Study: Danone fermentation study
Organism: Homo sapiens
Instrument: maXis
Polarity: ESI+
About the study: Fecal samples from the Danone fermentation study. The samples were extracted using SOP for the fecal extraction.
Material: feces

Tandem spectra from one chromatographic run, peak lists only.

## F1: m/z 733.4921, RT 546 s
strong (>30%): 733.4917
medium (5-30%): 731.5196 226.9540 731.0225 430.9082
weak (<5%): 158.9624 362.9263 710.4818 157.1236 706.8746 682.4659 729.9951 689.4461 690.4549 692.5068 321.2557 730.5144 185.1219 326.8879 471.3079 729.0164 133.0856

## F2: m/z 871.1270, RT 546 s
strong (>30%): 593.2755 533.2548 594.2816 592.2720
medium (5-30%): 534.2573 871.1290 459.2152 226.9494 461.2358 595.2863 506.2307 505.2264 460.2228
weak (<5%): 786.5204 505.2522 786.0005 853.5826 561.3580 563.3691 519.2598 868.6084

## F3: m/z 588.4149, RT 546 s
strong (>30%): 352.8950 184.8876 216.9297 81.0314 215.1401 226.9237 255.1645 186.1295 519.2679 387.2413 302.8245 505.3344 487.3245 284.9147

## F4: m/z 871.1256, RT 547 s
strong (>30%): 593.2762 533.2530 594.2770 871.1255
medium (5-30%): 592.2693 534.2604 226.9506 459.2167 460.2280 505.2231 595.2821 461.2319 362.9290 679.4608 535.2672 566.8823 445.2045
weak (<5%): 732.6363 563.3944 197.1132 431.1893 447.2202

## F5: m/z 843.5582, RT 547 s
strong (>30%): 843.5575 841.5804 841.9113
medium (5-30%): 841.0916 840.9017 841.2209 821.0607 822.5632 820.5552 840.5927 822.2468 226.9516 814.5493
weak (<5%): 764.1754 815.0401 791.5206 87.0448 342.7668 99.0791 545.8107 759.6337 436.7671

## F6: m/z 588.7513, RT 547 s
strong (>30%): 184.8891 90.9767 117.0921 81.0313 325.2231 346.7911 342.2314 244.1642 80.9483 320.8665 270.1906 284.8150 454.8312 409.2761 585.4521

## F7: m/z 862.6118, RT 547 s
strong (>30%): 859.0781 858.5799 859.5835
medium (5-30%): 175.1337 226.9506 273.1870 117.0921 233.1800 184.8892 858.0683 505.3320 216.9248 841.5488 853.5861 860.0783 445.2790 860.5950 836.0856 186.1245 679.4614 101.0953 563.3939

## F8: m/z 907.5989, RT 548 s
strong (>30%): 874.1022 873.5989 874.6205 226.9523
medium (5-30%): 875.0997 430.9164 90.9778 158.9640 874.4233 905.5321 872.5959 589.5593 905.6064 734.7041 362.9284 903.5485 184.8867 903.6088 329.2690 873.4932 904.1176 233.1828

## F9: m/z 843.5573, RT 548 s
strong (>30%): 843.5583
medium (5-30%): 841.5778 841.9139 841.2434 840.8956 820.5488 841.0771
weak (<5%): 821.0577 840.6270 822.0660 763.4828 226.9538 840.2445 814.5668 87.0456 115.0738 158.9621 842.0199 839.9282 200.1214 822.5688 430.9149

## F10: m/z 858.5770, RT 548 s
strong (>30%): 858.5845
medium (5-30%): 226.9471 855.6509 158.9591 836.0727 855.5508 795.5371 233.1723 856.6578 90.9777 200.1196 215.1429 362.9234 273.1881 735.4929 856.6254 175.1292 856.5743 855.0919 352.8910 505.3385 563.3757

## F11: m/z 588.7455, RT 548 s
strong (>30%): 505.3345 117.0934 252.8787 184.8880 389.2459 563.3688 466.2977 273.1949 213.1056 331.2119 583.5597 564.8875 261.0284 317.9913 255.1556 585.7862

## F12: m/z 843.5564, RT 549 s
strong (>30%): 843.5587
medium (5-30%): 841.5770 841.9152 841.0791 821.0489
weak (<5%): 820.5552 841.2365 840.9100 226.9535 821.5593 814.5363 87.0435 791.5410 822.2359 840.5972 839.9229 839.5741 822.0270 841.4969 145.0871 203.1261 200.1247

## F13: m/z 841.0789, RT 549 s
strong (>30%): 820.5524 87.0433 821.0577 841.0764 837.5678 226.9518 821.5526
medium (5-30%): 533.3464 822.0525 822.2129 473.2730 792.5361 763.0104 702.8642 821.1313 417.2158 337.1111 756.2613 634.8944 667.4521 797.5467 838.0583

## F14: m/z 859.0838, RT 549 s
strong (>30%): 859.0844 857.5657
medium (5-30%): 226.9485 117.0892 855.5980 835.5760 856.6026 233.1772 836.0728 556.8638 856.0649 157.1104 834.5659 737.4996 856.6619 184.8849 793.5261 621.4252 175.1336 563.3743 216.9121 561.3514

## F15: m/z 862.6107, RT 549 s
strong (>30%): 859.0778 858.5779 859.5795 226.9507
medium (5-30%): 860.0917 273.1869 117.0894 679.4608 858.0671 836.5821 860.9330 389.2629 841.9285 561.3703 175.1343 184.8905 216.9234 853.5816 302.2091 291.2268 362.9225 858.4949

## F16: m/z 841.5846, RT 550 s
strong (>30%): 841.5801 820.5511 821.0560 821.5605
medium (5-30%): 87.0440 226.9480 822.0617 792.0404 797.5582 791.5363 839.9067 839.5502 838.5562 822.2298 838.8821 837.5340 157.1214 371.2427 839.2633 158.9622 839.6524 255.1535

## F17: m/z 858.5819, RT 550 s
strong (>30%): 858.5795
medium (5-30%): 226.9512 184.8896 834.5684 855.6563 820.5549 447.2934
weak (<5%): 389.2718 99.0823 621.4151 233.1768 856.6078 430.9096 342.2247 855.6050 90.9734 700.4779 425.7664 738.4993 117.0924 294.2074 389.2474

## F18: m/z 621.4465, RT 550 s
strong (>30%): 621.4427 619.3673 619.4193
medium (5-30%): 617.8990 226.9546 340.3557 184.8875 284.8153 526.3591 218.9174 173.0861 337.1092 587.6411 158.9637 326.8640 352.9041 138.0932 352.7992 211.0923 573.3669 175.9492 216.9329

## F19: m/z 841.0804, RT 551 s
strong (>30%): 841.0794 820.5499 821.0549 87.0439 226.9516 821.5385
medium (5-30%): 837.5585 791.5433 792.0394 822.0636 612.4214 793.0339 371.2397 822.5604 430.9084 798.0497 417.2440 839.5576 797.5444 792.5305 756.4930 764.1979

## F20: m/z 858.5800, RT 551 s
strong (>30%): 858.5823
medium (5-30%): 226.9525 855.6401 855.5724 388.8564 856.0980 835.0757 835.5812 244.1659 175.1362 117.0912 855.0858 215.1445 505.3331 235.1650 159.1350
weak (<5%): 255.1567 841.9030 233.1692 737.4990 856.6094 556.8694

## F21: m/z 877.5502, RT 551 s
strong (>30%): 874.1061 873.6057 874.6060
medium (5-30%): 875.1115 875.6135 844.0618 843.5590
weak (<5%): 844.5586

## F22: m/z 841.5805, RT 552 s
strong (>30%): 841.5784 821.0524 820.5583
medium (5-30%): 87.0434 821.5555 226.9485 798.0432 822.0482 839.5844 791.5243 566.8919 430.9063 203.1307 792.0424 792.5334 229.1400
weak (<5%): 839.1213 822.5614 838.5096 589.3796 837.5530 270.9133

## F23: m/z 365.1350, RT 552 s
strong (>30%): 365.1354
medium (5-30%): 226.9507 158.9641 90.9798
weak (<5%): 363.2441 252.8764 243.1075 163.0742 172.8957 198.9182 323.1588 321.8484 230.7420 182.8918 226.9136 295.1025 296.8099 128.9329 361.0902 227.9503 159.9656 362.4456

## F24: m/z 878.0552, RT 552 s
strong (>30%): 874.1082 874.6074 875.1092 873.6019
medium (5-30%): 843.5636 844.0566 875.6185 844.5703

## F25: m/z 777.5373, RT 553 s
strong (>30%): 777.5362
medium (5-30%): 775.5513 226.9464 773.5173 216.9206 296.1935 570.0383 775.5021 80.9473 693.9998 774.5695 503.3185
weak (<5%): 200.9554 229.1373 436.8508 472.9140 746.8926 775.6512 235.1651 467.5388 470.9562 730.5924

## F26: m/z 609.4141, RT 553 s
strong (>30%): 609.4163
medium (5-30%): 590.4031 606.3843 186.1263 590.0769 606.4250 200.9576 337.1081 170.9687 359.8515 226.9480 607.5301 229.1232 607.3875 82.0365 301.1690 135.0044 143.0831 297.2905 338.0977 273.1901 542.9254

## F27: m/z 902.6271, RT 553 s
strong (>30%): 902.6224
medium (5-30%): 226.9491 587.5518 873.5989 874.0999 899.6149 899.6619 566.8890 900.6703 880.6270 880.2836 216.9260 900.1583 898.9401 899.2830 898.6153 634.8801 872.5698 889.7385 874.5802 90.9743 407.0749

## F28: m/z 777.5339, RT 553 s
strong (>30%): 777.5360
medium (5-30%): 226.9478 774.1879 756.5062 775.0539
weak (<5%): 766.5507 775.4590 773.5464 200.9515 216.9241 331.2093 757.0189 362.9167 641.8191 571.3749 588.4049 775.5486 81.0328 87.0481 553.3670 727.6337 658.1854

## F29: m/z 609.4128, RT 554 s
strong (>30%): 609.4169
medium (5-30%): 606.4028 267.1730 590.0734
weak (<5%): 184.8896 216.9210 590.3916 568.9312 117.0882 545.4200 607.8749 129.9908 244.1653 200.9528 590.0064 387.2385 175.1271 336.9260 283.2712 598.5574

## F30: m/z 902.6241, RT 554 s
strong (>30%): 902.6263
medium (5-30%): 226.9503 874.1093 430.9146 587.5616 900.6667 900.2895 900.1363 90.9776 842.2487 898.9232 873.5956 899.6662
weak (<5%): 284.8126 422.8849 874.5919 836.5643 899.7102 900.9403 899.5704 702.8607 727.9666

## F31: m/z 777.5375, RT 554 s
strong (>30%): 777.5349
medium (5-30%): 775.5554 200.9563
weak (<5%): 226.9542 775.0636 184.8872 773.5114 90.9765 776.0037 336.9239 164.9177 775.4729 386.9304 503.3367 775.3845 284.8035 770.7083 337.1080 633.8580 775.9151 322.9310 606.4613

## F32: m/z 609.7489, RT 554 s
strong (>30%): 609.7471
medium (5-30%): 117.0897 175.1324
weak (<5%): 226.9445 216.9259 331.2086 159.1370 404.9103 215.1507 184.1194 283.2599 590.4008 590.0808 184.8839 147.9968 373.2355 170.0374 590.6799 390.2271 606.1354 608.0783

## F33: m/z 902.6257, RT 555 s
strong (>30%): 902.6238
medium (5-30%): 226.9496 900.1611 900.6661
weak (<5%): 362.9225 900.5773 899.9804 498.9010 899.2662 733.6770 587.5490 216.9221 881.6192 900.2747 559.4865 588.5446 117.0904 879.0934 498.8168 898.6703 702.8629 164.9219

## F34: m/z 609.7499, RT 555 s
strong (>30%): 609.7503
weak (<5%): 117.0913 186.1250 608.0737 247.8277 337.1019 175.1348 607.4902 607.3902 387.2390 283.2578 364.2888 87.0468 200.9513 604.4807 336.9305 602.1089 371.2270 429.2747 544.0361 286.8602 425.4785

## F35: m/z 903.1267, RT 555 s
strong (>30%): 903.1293
medium (5-30%): 226.9503 901.6103 901.1475 900.6552
weak (<5%): 899.6577 900.1385 362.9240 899.6064 99.0794 880.2849 900.5999 880.5857 158.9639 498.9225 587.5552 430.9191 217.1021 873.6191 898.6973 899.2839 899.9263

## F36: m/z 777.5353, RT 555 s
strong (>30%): 777.5373
medium (5-30%): 226.9505 775.5565
weak (<5%): 775.0646 756.5036 336.9277 353.2292 158.9641 775.6185 294.9473 757.0218 743.0118 487.3265 502.9577 107.9570 707.2115 741.9413 742.4847 404.0828 472.9154 698.4352 582.8940

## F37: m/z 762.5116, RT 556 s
strong (>30%): 762.5107
medium (5-30%): 760.5306 101.0697 226.9509 760.0376 739.5113
weak (<5%): 430.9106 352.7970 216.9223 362.9237 525.3637 758.5085 158.9660 759.0190 740.0118 741.5042 460.6535 228.8186 488.7764 759.5046 254.8850 286.8538

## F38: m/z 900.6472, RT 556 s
strong (>30%): 226.9515 900.6447 158.9664
medium (5-30%): 244.1673 841.5841 587.5490 841.6121 117.0902 880.9429 457.0059 899.1462 352.8008 420.8911 171.2209 255.9591 175.1326 896.7095 389.2621 842.2534 880.6002 891.6219 896.7512

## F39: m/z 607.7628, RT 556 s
strong (>30%): 605.3892 604.3608 117.0910 158.9660 319.1880 336.9311 467.8026 604.4166 589.7970 514.2531 565.4016 596.2216 320.1824 565.4980 226.9526 227.8236 371.2389 563.3777

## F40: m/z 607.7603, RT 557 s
strong (>30%): 604.4247 273.1835 117.0905 200.9507 247.8286 605.3764 302.2040 337.1020 607.7552 305.8792 286.8523 404.9179 541.2554 569.1649 184.8909 336.9404 590.2902 81.0294 320.2003 291.2146 603.4711
medium (5-30%): 81.0036

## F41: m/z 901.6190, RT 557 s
strong (>30%): 901.6100 226.9523 899.6066
medium (5-30%): 872.5793 899.6894 898.9296 679.4659 873.0904 320.8660 899.1462 897.6725 447.2924 313.1980 793.5262 899.2737 874.0727 880.9582 814.5309 895.6328 880.5988 587.5076 899.4957

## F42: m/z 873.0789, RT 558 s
strong (>30%): 873.0791
medium (5-30%): 870.6007 870.0985 849.5734 226.9524 871.0995 850.0767
weak (<5%): 158.9626 593.2751 566.8886 87.0435 850.5667 851.0897 430.9117 826.5630 843.5696 785.5096 702.8685 851.0226 218.9150 584.3962 868.5922

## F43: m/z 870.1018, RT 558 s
strong (>30%): 849.5688 850.0726 226.9554 870.1013 850.5784 87.0444 821.0453 362.9267 566.8928 866.5922
medium (5-30%): 430.9161 158.9626 827.0784 674.6397 732.6464 820.5275 593.2760 371.2380 866.0577 226.1142 734.6701 826.5756

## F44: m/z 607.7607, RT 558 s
strong (>30%): 605.4052 226.9545 563.3709 604.4045 447.2928 157.0992 117.0929 267.1765 81.0319 390.2581 389.2524 99.0790 605.4708 561.9593 216.9211 371.2363

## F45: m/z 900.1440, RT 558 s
strong (>30%): 900.1530 226.9499 563.3779 842.2542
medium (5-30%): 99.0787 872.5688 873.0836 362.9307 737.5103 896.6285 213.1078 679.4612 895.7567 352.8045 329.1943 313.1926 566.8787 842.5961 621.4191 763.5191 897.6870 117.0924

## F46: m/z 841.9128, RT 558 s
strong (>30%): 841.9122
medium (5-30%): 226.9519 362.9242 820.5353 839.8950 839.5437 117.0936 839.6088 821.0566 583.4076 363.9162 430.9246 835.7590
weak (<5%): 822.0686 87.0466 566.8738 839.1011 840.2348 292.8658 756.5001 216.9254 702.8542

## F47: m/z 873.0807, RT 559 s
strong (>30%): 873.0800
medium (5-30%): 870.1009 870.6030 849.5737 850.0772
weak (<5%): 226.9506 871.1014 87.0446 850.5746 430.9095 851.0886 827.0812 821.5558 158.9629 821.0650 560.5247 820.5507 844.0543 593.2769 711.6760 826.5538 399.2312

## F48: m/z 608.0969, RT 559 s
strong (>30%): 215.1406 117.0919 226.9496 244.1663 286.8608 337.1006 157.0996 380.2494 185.1157 302.2071 605.4370 139.0755

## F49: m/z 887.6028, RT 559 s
strong (>30%): 887.6007
medium (5-30%): 226.9539 117.0911 884.6386 243.9414 865.1092 87.0388 352.8002 244.1626 175.1323 865.6172 158.9668 622.4132 349.2575 81.0322 445.2794 737.5071 885.1494 369.7594 883.6982
weak (<5%): 186.1314 360.7313

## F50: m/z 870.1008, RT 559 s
strong (>30%): 849.5740 226.9496 850.0792 870.1045 87.0443 850.5837
medium (5-30%): 826.5787 362.9230 866.0648 158.9612 820.5588 867.5765 791.5244 798.5654 593.2808 821.0583 430.9061 867.6319 851.0790 849.4681 261.1738 355.2474

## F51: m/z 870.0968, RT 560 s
strong (>30%): 849.5738 870.1013 850.0788 850.5779 226.9520 87.0446
medium (5-30%): 851.0626 362.9236 821.0529 827.0853 762.5110 867.7123 821.5466 422.2560 866.0612 258.1661 566.8851 430.9085 457.2693 710.6552 297.2036 820.5475

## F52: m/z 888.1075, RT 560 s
strong (>30%): 888.1044 886.5909
medium (5-30%): 226.9536 175.1342 563.3871 583.8711 117.0930 215.1425 865.1022 864.6177 101.0975 885.1505 864.5888 865.0493 184.8880 885.6137 430.9174 342.7897 273.1898 884.6193 173.1196 842.2546

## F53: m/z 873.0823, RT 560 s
strong (>30%): 873.0823
medium (5-30%): 870.6002 870.1022 871.1032 849.5773 850.0803
weak (<5%): 226.9508 850.5786 87.0445 820.5477 158.9635 851.0916 566.8945 821.0600 430.9122 821.5540 827.0657 498.8962 826.5881 145.0883 844.0583 870.0250

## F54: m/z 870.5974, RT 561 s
strong (>30%): 850.0767 849.5770 870.6089 850.5829 226.9510
medium (5-30%): 851.0740 820.5572 87.0430 362.9286 867.5827 371.2457 566.8906 821.0419 90.9743 868.6364 677.4646 791.5234 531.3048 849.7672 430.9116 385.2518 851.5881

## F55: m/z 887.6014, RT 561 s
strong (>30%): 887.6020
medium (5-30%): 226.9497 864.5994 244.1662 215.1429 227.1998 885.1243 158.9673 302.2020 505.3351 737.5005
weak (<5%): 115.0776 476.3395 389.2528 621.4282 885.6200 420.8030 836.5638 883.6124 884.7088 556.8647 866.1064

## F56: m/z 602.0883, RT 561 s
strong (>30%): 226.9518 599.7319 600.0698 599.3984 158.9634
medium (5-30%): 362.9267 437.2789 90.9759 215.1456 294.9343 337.1011 505.3408 496.3451 496.8457 233.1758 447.3131 600.5095 184.8898 229.1494 351.2257 400.7252 200.9490

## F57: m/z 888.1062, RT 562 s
strong (>30%): 888.1025
medium (5-30%): 226.9466 886.5954 679.4609 87.0455 885.6345 846.9626 885.1365 854.5896 158.9594 864.5927 115.0837 389.2495 157.1268 884.6852 511.3396 855.6028 737.9702 865.5524
weak (<5%): 117.0908 227.9422 287.1054

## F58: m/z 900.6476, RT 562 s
strong (>30%): 226.9506 900.6453 872.5773 158.9662 898.9521 563.3787 841.5903 873.0728 447.2981 699.4934
medium (5-30%): 320.8700 621.4193 505.3447 881.3003 679.4674 430.9120 737.4816 853.5850 842.2528 215.1444 842.5934 566.9131

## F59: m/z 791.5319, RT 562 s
strong (>30%): 226.9513
medium (5-30%): 756.9819 788.5494 764.8552 769.0530 789.5533 756.4894 789.5926 787.5142 158.9677 243.9447 765.1876 320.8704 352.7991 488.8736 784.1879 218.9188 327.2276 583.8923 657.1715 789.8739 420.9094

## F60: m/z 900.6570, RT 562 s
strong (>30%): 226.9505 872.5770 900.6473 737.5082 897.6499
medium (5-30%): 679.4493 795.5439 842.2549 158.9650 447.2809 898.9416 841.9154 880.6113 389.2681 213.1072 430.9095 566.8952 680.4595 699.4955 619.4158 815.0505 621.4362
